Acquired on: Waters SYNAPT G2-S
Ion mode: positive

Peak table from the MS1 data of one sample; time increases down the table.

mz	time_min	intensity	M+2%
405.193	4.95	6.2e2	-
361.170	4.96	8.0e2	-
202.107	4.98	5.3e3	-
184.097	4.98	3.4e3	-
264.082	4.98	8.8e2	-
503.152	4.98	5.1e2	-
334.152	5.00	8.1e2	-
403.228	5.00	5.7e2	-
347.195	5.00	5.3e2	-
261.144	5.02	1.7e3	-
498.915	5.02	1.2e3	-
346.197	5.02	1.1e3	-
356.142	5.02	9.9e2	-
518.318	5.02	5.2e2	-
254.009	5.03	2.7e3	-
315.182	5.03	1.4e3	-
359.182	5.03	8.3e2	-
140.050	5.03	5.7e2	-
162.076	5.03	5.5e2	-
146.113	5.03	5.2e2	-
471.108	5.05	1.5e3	-
410.175	5.05	1.3e3	-
186.022	5.05	1.2e3	-
457.181	5.05	1.2e3	-
658.274	5.05	1.0e3	-
520.248	5.05	9.5e2	-
400.947	5.05	8.3e2	-
819.342	5.05	8.1e2	-
188.320	5.05	7.6e2	-
229.085	5.05	7.1e2	-
407.172	5.07	8.0e2	-
476.933	5.07	6.0e2	-
432.205	5.07	5.4e2	-
163.108	5.07	5.2e2	-
318.165	5.10	2.4e3	-
340.147	5.10	2.4e3	-
456.318	5.10	9.8e2	-
520.896	5.10	9.5e2	-
395.201	5.10	8.7e2	-
546.105	5.10	6.0e2	-
250.116	5.11	7.4e3	-
357.177	5.11	7.2e3	-
160.082	5.11	4.8e3	-
211.108	5.11	2.9e3	-
395.156	5.11	2.5e3	-
253.118	5.11	1.9e3	-
417.137	5.11	1.7e3	-
482.942	5.11	1.2e3	-
561.265	5.11	1.1e3	-
499.106	5.11	8.0e2	-
350.133	5.11	7.8e2	-
485.266	5.11	7.6e2	-
275.100	5.11	6.6e2	-
269.110	5.13	1.8e3	-
201.124	5.13	1.5e3	-
188.439	5.13	7.5e2	-
347.024	5.13	6.0e2	-
240.085	5.13	5.1e2	-
467.176	5.13	4.9e2	-
193.095	5.15	6.9e3	-
247.128	5.15	3.1e3	-
253.152	5.15	1.1e3	-
419.176	5.15	9.7e2	-
334.193	5.15	5.2e2	-
474.259	5.15	5.2e2	-
129.102	5.16	1.6e3	-
188.191	5.16	1.4e3	-
647.307	5.16	8.5e2	-
141.102	5.16	7.1e2	-
451.179	5.16	7.0e2	-
323.661	5.18	3.0e3	-
229.118	5.18	2.9e3	-
324.156	5.18	2.1e3	-
376.173	5.18	1.3e3	-
273.081	5.18	5.8e2	-
668.295	5.18	5.2e2	-
472.240	5.20	2.2e3	-
437.214	5.20	1.7e3	-
168.066	5.20	1.4e3	-
646.314	5.20	1.3e3	-
371.049	5.20	1.2e3	-
146.085	5.20	8.1e2	-
640.845	5.20	6.9e2	-
188.392	5.20	6.4e2	-
295.130	5.20	5.3e2	-
251.100	5.22	6.1e3	-
183.113	5.22	1.9e3	-
306.144	5.22	9.2e2	-
490.997	5.22	6.3e2	-
361.170	5.23	1.0e3	-
263.102	5.23	8.2e2	-
250.064	5.23	7.1e2	-
462.218	5.23	5.8e2	-
486.258	5.23	5.6e2	-
343.162	5.23	5.1e2	-
231.113	5.25	3.3e3	-
353.084	5.25	1.4e3	-
302.111	5.25	8.5e2	-
383.153	5.25	7.6e2	-
435.207	5.25	6.6e2	-
